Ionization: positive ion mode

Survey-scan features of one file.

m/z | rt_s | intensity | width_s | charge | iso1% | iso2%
125.022 | 166 | 3.3e2 | 4 | - | - | -
182.044 | 166 | 7.8e1 | 4 | - | - | -
138.978 | 167 | 6.6e1 | 35 | - | - | -
154.967 | 168 | 4.2e1 | 109 | - | - | -
140.992 | 169 | 7.2e1 | 34 | - | - | -
186.981 | 169 | 3.9e1 | 9 | - | - | -
114.962 | 169 | 3.2e1 | 15 | - | - | -
236.990 | 170 | 6.6e1 | 3 | - | - | -
581.155 | 172 | 4.9e1 | 8 | - | - | -
138.977 | 174 | 5.8e1 | 15 | - | - | -
710.203 | 175 | 1.4e2 | 4 | - | - | -
163.075 | 175 | 3.3e1 | 4 | - | - | -
297.078 | 177 | 3.3e1 | 23 | - | - | -
158.961 | 182 | 1.0e2 | 102 | 1 | 12 | -
101.506 | 183 | 3.8e1 | 48 | - | - | -
117.959 | 184 | 1.0e2 | 76 | - | - | -
140.993 | 184 | 6.7e1 | 15 | - | - | -
140.951 | 184 | 5.1e1 | 116 | - | - | -
113.963 | 185 | 3.8e1 | 68 | - | - | -
154.965 | 188 | 3.7e1 | 50 | - | - | -
138.980 | 189 | 6.2e1 | 20 | - | - | -
125.964 | 190 | 3.5e1 | 39 | - | - | -
125.023 | 191 | 9.7e1 | 4 | - | - | -
205.096 | 194 | 1.3e2 | 4 | - | - | -
186.953 | 195 | 4.3e1 | 6 | - | - | -
755.162 | 196 | 1.1e2 | 3 | - | - | -
542.150 | 197 | 1.9e3 | 3 | - | - | -
360.160 | 197 | 3.7e2 | 4 | - | - | -
378.028 | 197 | 3.1e2 | 8 | - | - | -
544.655 | 197 | 1.5e2 | 3 | - | - | -
237.002 | 197 | 7.3e1 | 7 | - | - | -
127.039 | 197 | 4.2e1 | 8 | - | - | -
163.073 | 198 | 1.3e3 | 4 | 1 | 13 | -
579.132 | 198 | 6.4e2 | 4 | - | - | -
445.059 | 198 | 4.0e2 | 5 | 1 | 22 | -
278.028 | 198 | 3.8e2 | 5 | 1 | 18 | -
741.184 | 198 | 3.8e2 | 3 | - | - | -
381.066 | 198 | 1.9e2 | 3 | - | - | -
371.089 | 198 | 1.8e2 | 4 | - | - | -
365.116 | 198 | 1.6e2 | 4 | - | - | -
399.056 | 198 | 1.2e2 | 4 | - | - | -
145.049 | 198 | 1.1e2 | 7 | - | - | -
180.080 | 198 | 1.0e2 | 4 | - | - | -
372.087 | 198 | 9.8e1 | 4 | - | - | -
379.037 | 198 | 9.7e1 | 6 | - | - | -
103.054 | 198 | 7.7e1 | 4 | - | - | -
383.041 | 198 | 4.4e1 | 4 | - | - | -
455.006 | 198 | 3.9e1 | 7 | - | - | -
252.105 | 204 | 7.1e2 | 3 | - | - | -
414.156 | 204 | 6.9e2 | 3 | - | - | -
202.123 | 204 | 3.6e2 | 3 | - | - | -
552.029 | 204 | 3.5e2 | 3 | - | - | -
551.038 | 204 | 1.5e2 | 5 | - | - | -
877.123 | 206 | 6.5e2 | 3 | - | - | -
504.980 | 206 | 4.1e2 | 4 | - | - | -
130.064 | 206 | 3.2e2 | 4 | - | - | -
506.980 | 206 | 2.5e2 | 4 | - | - | -
508.975 | 206 | 6.9e1 | 6 | - | - | -
468.062 | 206 | 3.5e1 | 6 | - | - | -
193.082 | 207 | 1.1e3 | 3 | 1 | 17 | -
308.039 | 207 | 5.1e2 | 3 | - | - | -
161.057 | 207 | 4.9e2 | 4 | - | - | -
390.173 | 207 | 3.9e2 | 3 | - | - | -
310.030 | 207 | 2.6e2 | 6 | - | - | -
210.086 | 207 | 9.7e1 | 3 | - | - | -
482.017 | 207 | 3.5e1 | 3 | - | - | -
278.030 | 212 | 1.8e2 | 5 | - | - | -
163.075 | 212 | 1.7e2 | 5 | - | - | -
131.048 | 212 | 1.2e2 | 3 | - | - | -
445.057 | 212 | 1.0e2 | 5 | - | - | -
184.986 | 212 | 6.4e1 | 18 | - | - | -
193.046 | 213 | 1.3e3 | 4 | 1 | 22 | -
459.022 | 213 | 8.5e1 | 7 | - | - | -
139.986 | 213 | 3.9e1 | 30 | - | - | -
757.213 | 214 | 1.7e3 | 4 | 1 | 37 | -
355.096 | 214 | 1.4e3 | 4 | - | - | -
289.993 | 214 | 2.6e2 | 3 | - | - | -
457.023 | 214 | 2.6e2 | 3 | - | - | -
449.102 | 214 | 2.2e2 | 3 | - | - | -
548.139 | 214 | 1.2e2 | 6 | - | - | -
192.042 | 214 | 1.2e2 | 3 | - | - | -
158.962 | 215 | 8.9e1 | 14 | - | - | -
139.988 | 215 | 5.6e1 | 32 | - | - | -
611.155 | 216 | 4.4e2 | 6 | 1 | 30 | 9
186.963 | 217 | 7.0e1 | 13 | - | - | -
138.978 | 218 | 6.7e1 | 42 | - | - | -
140.994 | 218 | 6.1e1 | 30 | - | - | -
176.967 | 218 | 3.9e1 | 3 | - | - | -
480.158 | 220 | 8.8e1 | 3 | - | - | -
888.282 | 220 | 6.7e1 | 4 | - | - | -
125.023 | 222 | 1.2e2 | 4 | - | - | -
794.121 | 224 | 5.2e1 | 7 | - | - | -
798.150 | 224 | 4.8e1 | 7 | - | - | -
111.017 | 224 | 4.6e1 | 8 | - | - | -
741.218 | 225 | 6.7e3 | 4 | 1 | 30 | 9
595.160 | 225 | 9.8e2 | 4 | 1 | 29 | -
433.107 | 225 | 8.0e2 | 4 | - | - | -
773.207 | 225 | 4.1e2 | 4 | 1 | 40 | -
129.053 | 225 | 4.3e1 | 4 | - | - | -
133.974 | 228 | 4.8e1 | 105 | - | - | -
